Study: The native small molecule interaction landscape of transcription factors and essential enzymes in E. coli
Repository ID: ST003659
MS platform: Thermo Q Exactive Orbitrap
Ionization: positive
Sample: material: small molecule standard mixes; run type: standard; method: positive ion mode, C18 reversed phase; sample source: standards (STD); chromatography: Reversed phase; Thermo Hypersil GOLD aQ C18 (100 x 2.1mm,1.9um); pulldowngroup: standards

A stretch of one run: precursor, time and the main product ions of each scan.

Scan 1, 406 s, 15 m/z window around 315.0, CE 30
```text
55.0550:9%
57.0343:6%
57.0707:35%
59.0319:16%
61.0111:19%
67.0549:9%
69.0705:16%
71.0862:21%
73.0474:15%
75.0267:27%
77.0423:79%
79.0216:28%
81.0704:12%
83.0861:14%
85.1017:13%
91.0579:84%
93.0371:100%
94.0361:5%
95.0163:9%
95.0338:5%
95.0859:14%
97.1016:13%
105.0733:25%
109.1014:8%
111.1171:8%
119.0890:8%
133.1041:7%
147.1197:5%
209.1172:13%
237.1118:12%
301.2911:4%
309.2024:7%
310.3091:6%
312.3253:7%
313.2736:46%
314.2761:11%
```

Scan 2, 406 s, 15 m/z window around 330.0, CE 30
```text
57.0706:3%
67.0548:3%
69.0704:2%
71.0861:3%
75.0267:43%
76.0261:2%
77.0234:3%
77.0422:3%
81.0702:2%
93.0370:100%
94.0359:4%
95.0338:3%
95.0858:4%
97.1014:2%
115.0576:5%
119.0523:3%
129.0726:2%
297.2611:4%
313.2738:2%
315.2708:3%
325.2917:68%
326.2943:22%
327.2922:4%
328.3382:2%
```

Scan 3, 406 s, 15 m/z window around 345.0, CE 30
```text
55.0549:8%
57.0343:8%
57.0706:41%
59.0319:48%
61.0111:39%
62.9903:5%
67.0549:11%
69.0705:17%
71.0862:28%
73.0474:35%
75.0266:71%
77.0423:90%
78.0417:5%
79.0217:23%
79.0390:4%
81.0704:12%
83.0859:14%
85.1015:12%
91.0578:100%
93.0370:99%
94.0363:4%
95.0856:10%
97.1016:18%
105.0732:31%
109.1014:4%
111.1170:9%
119.0889:10%
133.1040:7%
145.1038:6%
147.1195:4%
329.3228:87%
330.3264:26%
331.3248:6%
341.3046:49%
342.3066:13%
343.3402:11%
```

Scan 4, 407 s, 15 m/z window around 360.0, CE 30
```text
55.0550:9%
57.0707:61%
67.0549:20%
69.0705:23%
71.0862:51%
75.0267:29%
80.9483:6%
81.0704:31%
83.0860:22%
85.1017:29%
90.9772:7%
91.0577:11%
93.0371:100%
95.0163:6%
95.0859:48%
97.1015:19%
107.0525:22%
107.0859:7%
109.1014:28%
111.1170:14%
121.1006:6%
123.1169:11%
137.1324:6%
226.9514:11%
267.2684:31%
268.2706:6%
285.0096:6%
323.2764:19%
341.3048:65%
342.3082:10%
345.3189:19%
353.2655:63%
353.3217:7%
354.2695:22%
358.3676:16%
359.3705:6%
```

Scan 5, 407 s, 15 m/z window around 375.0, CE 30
```text
55.0550:13%
57.0706:44%
69.0706:17%
71.0860:31%
73.0474:38%
75.0267:45%
77.0421:20%
79.0216:13%
79.0547:10%
80.9482:10%
81.0702:34%
83.0859:19%
87.5218:9%
89.0601:13%
91.0579:94%
91.7606:16%
93.0370:100%
95.0163:23%
95.0859:24%
101.0598:31%
107.0857:12%
109.1012:9%
111.0444:23%
123.1169:14%
129.0547:40%
147.0650:52%
195.1221:9%
285.0090:29%
329.3233:13%
343.3375:11%
355.0679:43%
356.0697:12%
357.3524:9%
368.3381:16%
369.3197:36%
371.1026:11%
```

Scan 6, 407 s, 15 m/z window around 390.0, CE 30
```text
57.0706:14%
71.0862:18%
93.0371:3%
107.0527:2%
113.1326:4%
149.0233:100%
150.0266:10%
167.0338:17%
167.0547:2%
279.1591:3%
```

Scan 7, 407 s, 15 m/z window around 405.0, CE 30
```text
55.0550:31%
57.0707:96%
64.9781:24%
67.0547:24%
69.0705:62%
71.0861:61%
77.0422:31%
80.9484:67%
81.0703:56%
83.0860:47%
85.1016:31%
89.0602:44%
90.9770:29%
91.0579:20%
93.0371:74%
95.0859:69%
97.1016:37%
107.0527:76%
107.0859:23%
109.1012:65%
123.0808:26%
123.1170:36%
133.0863:24%
167.0554:77%
169.0340:64%
171.0145:22%
183.0503:62%
195.1231:29%
235.0521:49%
291.1138:34%
347.1754:64%
399.2986:50%
399.3516:100%
400.3488:37%
403.2399:22%
405.3351:25%
```

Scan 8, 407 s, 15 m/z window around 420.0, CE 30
```text
55.0550:7%
57.0706:28%
67.0549:6%
69.0705:10%
71.0862:38%
75.0267:12%
80.9484:13%
81.0704:11%
83.0860:9%
85.1017:21%
89.0601:11%
90.9771:12%
93.0371:28%
95.0859:8%
97.1012:7%
107.0526:13%
109.1015:7%
119.0855:41%
123.1168:6%
127.1479:5%
133.0861:5%
149.0233:42%
151.0241:6%
167.0553:6%
171.0139:10%
185.0296:9%
237.0782:13%
239.1483:6%
301.1396:12%
369.3172:4%
413.2661:100%
413.3515:8%
414.2689:38%
414.3487:5%
415.2718:6%
417.3302:7%
```

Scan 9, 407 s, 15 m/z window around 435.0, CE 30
```text
55.0549:18%
57.0706:46%
67.0549:24%
69.0705:45%
71.0862:24%
80.9484:65%
81.0703:33%
82.9455:24%
83.0860:30%
89.0601:81%
90.9771:100%
93.0371:53%
95.0858:51%
107.0523:27%
109.1014:36%
111.1168:18%
123.1168:22%
133.0855:35%
149.0236:21%
149.0445:17%
158.9641:46%
164.9845:22%
167.0560:41%
169.0344:33%
171.0145:34%
185.0293:39%
192.9792:25%
199.0451:21%
226.9515:54%
237.0786:17%
239.1489:66%
410.3837:37%
419.3376:19%
429.3191:25%
431.2125:22%
431.3371:27%
```

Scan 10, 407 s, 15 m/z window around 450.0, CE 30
```text
55.0550:21%
57.0707:67%
59.0612:26%
64.9779:23%
67.0549:28%
69.0704:49%
71.0862:43%
75.0266:30%
80.9484:43%
81.0705:36%
83.0860:33%
85.1016:34%
89.0602:66%
91.0580:66%
93.0370:100%
95.0857:46%
97.1014:26%
109.1016:48%
121.1013:22%
123.1171:36%
133.0856:24%
149.0230:62%
167.0555:20%
171.0142:33%
182.9508:46%
185.0295:33%
187.0759:20%
239.1489:59%
359.0280:22%
423.3268:31%
428.1347:42%
437.3143:48%
443.3374:43%
444.3385:30%
445.1618:42%
449.3520:22%
```

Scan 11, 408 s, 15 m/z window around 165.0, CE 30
```text
51.9403:19%
67.9355:15%
72.0450:26%
72.9377:21%
81.0704:26%
83.0861:14%
89.0714:34%
90.9481:34%
91.0546:12%
93.0372:12%
93.0702:17%
95.0496:18%
95.0858:16%
104.9636:41%
105.0700:15%
107.0858:25%
108.9584:16%
109.0650:45%
109.1013:15%
114.9484:12%
117.0701:13%
119.9510:19%
122.9740:39%
123.0804:31%
132.9585:49%
135.0439:12%
137.0596:18%
146.9743:12%
149.0232:100%
150.9686:22%
153.0908:20%
158.1538:22%
161.0595:45%
161.0959:12%
163.0388:71%
163.1115:57%
```

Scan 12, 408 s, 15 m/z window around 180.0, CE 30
```text
51.9408:40%
67.0550:20%
67.9355:21%
69.0705:20%
73.0291:24%
81.0705:35%
83.0860:21%
88.0220:27%
93.0373:20%
93.0703:26%
95.0860:44%
102.9483:29%
105.0336:39%
107.0858:29%
109.0648:24%
109.1013:26%
116.9664:23%
119.0858:23%
119.9511:34%
121.1013:34%
123.0806:50%
123.1169:19%
132.9587:56%
134.9561:18%
137.0959:25%
149.0232:100%
150.9509:28%
152.9668:19%
159.0129:63%
163.0387:35%
163.9770:41%
173.0786:33%
177.9565:32%
178.1092:27%
179.1060:24%
180.1010:32%
```
